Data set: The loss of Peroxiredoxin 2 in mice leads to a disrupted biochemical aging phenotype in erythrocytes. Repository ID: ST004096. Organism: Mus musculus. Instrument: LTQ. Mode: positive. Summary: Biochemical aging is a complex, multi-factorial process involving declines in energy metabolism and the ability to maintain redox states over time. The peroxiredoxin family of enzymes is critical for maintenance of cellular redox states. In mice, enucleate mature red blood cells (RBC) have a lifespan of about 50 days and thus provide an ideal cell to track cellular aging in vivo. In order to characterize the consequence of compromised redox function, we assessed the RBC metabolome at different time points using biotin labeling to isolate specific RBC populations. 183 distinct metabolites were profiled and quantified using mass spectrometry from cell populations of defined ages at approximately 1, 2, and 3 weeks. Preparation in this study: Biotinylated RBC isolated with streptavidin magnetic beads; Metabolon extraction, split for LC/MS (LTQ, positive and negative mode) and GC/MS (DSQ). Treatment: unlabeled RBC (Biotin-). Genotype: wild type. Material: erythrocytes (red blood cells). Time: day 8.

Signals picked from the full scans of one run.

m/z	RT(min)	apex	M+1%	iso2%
432.3	4.65	1.1e4	-	-
133.1	4.66	2.5e4	-	-
639.2	4.66	2.5e4	45	-
433.4	4.66	1.6e4	-	-
277.3	4.66	1.5e4	-	-
827.5	4.66	1.4e4	-	-
636.0	4.66	1.2e4	-	-
434.4	4.66	1.2e4	-	-
358.2	4.66	1.2e4	-	-
467.1	4.66	1.1e4	-	-
640.0	4.66	1.0e4	-	-
177.0	4.66	4.7e4	-	-
650.0	4.66	2.4e4	-	-
651.3	4.66	2.4e4	-	-
641.4	4.66	1.6e4	-	-
633.1	4.66	1.0e4	-	-
524.7	4.67	1.8e4	-	-
532.5	4.67	1.5e4	-	-
658.5	4.67	9.8e3	-	-
241.1	4.68	5.0e4	-	-
661.2	4.68	2.7e4	-	-
662.2	4.68	2.2e4	-	-
533.4	4.68	1.3e4	-	-
245.1	4.69	5.9e4	-	-
672.1	4.69	3.9e4	-	-
282.0	4.69	3.6e4	-	-
541.2	4.69	3.4e4	-	-
673.3	4.69	2.9e4	-	-
663.5	4.69	2.5e4	-	-
534.2	4.69	1.1e4	-	-
436.4	4.69	1.1e4	-	-
551.1	4.69	6.1e4	28	-
281.2	4.69	2.7e4	-	-
542.1	4.69	2.3e4	-	-
678.9	4.69	2.3e4	-	-
685.4	4.69	2.0e4	27	21
408.4	4.69	1.6e4	-	-
546.6	4.69	1.4e4	-	-
670.4	4.69	1.2e4	-	-
683.3	4.70	3.5e4	-	-
695.1	4.70	3.0e4	-	-
690.2	4.70	2.1e4	-	-
555.3	4.70	1.8e4	-	-
404.2	4.70	1.8e4	-	-
674.7	4.70	1.5e4	-	-
309.2	4.70	1.3e4	-	-
675.7	4.70	1.2e4	-	-
556.4	4.70	1.1e4	-	-
559.2	4.71	4.3e4	50	-
694.2	4.71	3.4e4	-	-
242.2	4.71	2.4e4	-	-
692.1	4.71	1.8e4	-	-
344.2	4.71	1.3e4	-	-
689.5	4.71	1.3e4	-	-
356.2	4.71	1.0e4	-	-
315.2	4.71	6.7e4	-	-
567.7	4.71	5.2e4	58	-
811.1	4.71	4.6e4	-	-
568.6	4.71	4.4e4	-	-
569.6	4.71	3.3e4	-	-
273.2	4.71	3.3e4	-	-
259.2	4.71	3.2e4	-	-
564.5	4.71	2.5e4	-	-
572.8	4.71	2.5e4	-	-
557.6	4.71	2.4e4	-	-
343.3	4.71	2.4e4	-	-
461.2	4.71	2.3e4	32	-
570.6	4.71	2.2e4	-	-
360.3	4.71	2.1e4	-	-
433.3	4.71	2.0e4	-	-
565.4	4.71	1.9e4	-	-
561.2	4.71	1.9e4	-	-
553.9	4.71	1.7e4	-	-
566.4	4.71	1.6e4	-	-
620.2	4.71	1.6e4	-	-
718.9	4.71	1.6e4	-	-
455.0	4.71	1.3e4	-	-
428.2	4.71	1.2e4	-	-
449.5	4.71	1.1e4	-	-
806.5	4.71	1.1e4	-	-
858.5	4.71	1.0e4	-	-
577.4	4.72	7.5e4	40	20
576.5	4.72	5.8e4	-	-
716.1	4.72	5.7e4	52	-
548.3	4.72	4.4e4	-	-
705.2	4.72	3.1e4	-	-
706.7	4.72	1.9e4	-	-
340.3	4.72	1.4e4	-	-
347.3	4.72	1.2e4	-	-
712.9	4.72	1.1e4	-	-
361.4	4.72	1.0e4	-	-
438.4	4.72	1.0e4	-	-
440.1	4.73	8.0e4	32	-
727.2	4.73	6.4e4	43	-
577.0	4.73	6.3e4	-	-
576.0	4.73	4.7e4	-	-
445.3	4.73	4.1e4	36	26
580.1	4.73	3.7e4	38	-
722.8	4.73	2.8e4	-	-
714.3	4.73	1.6e4	-	-
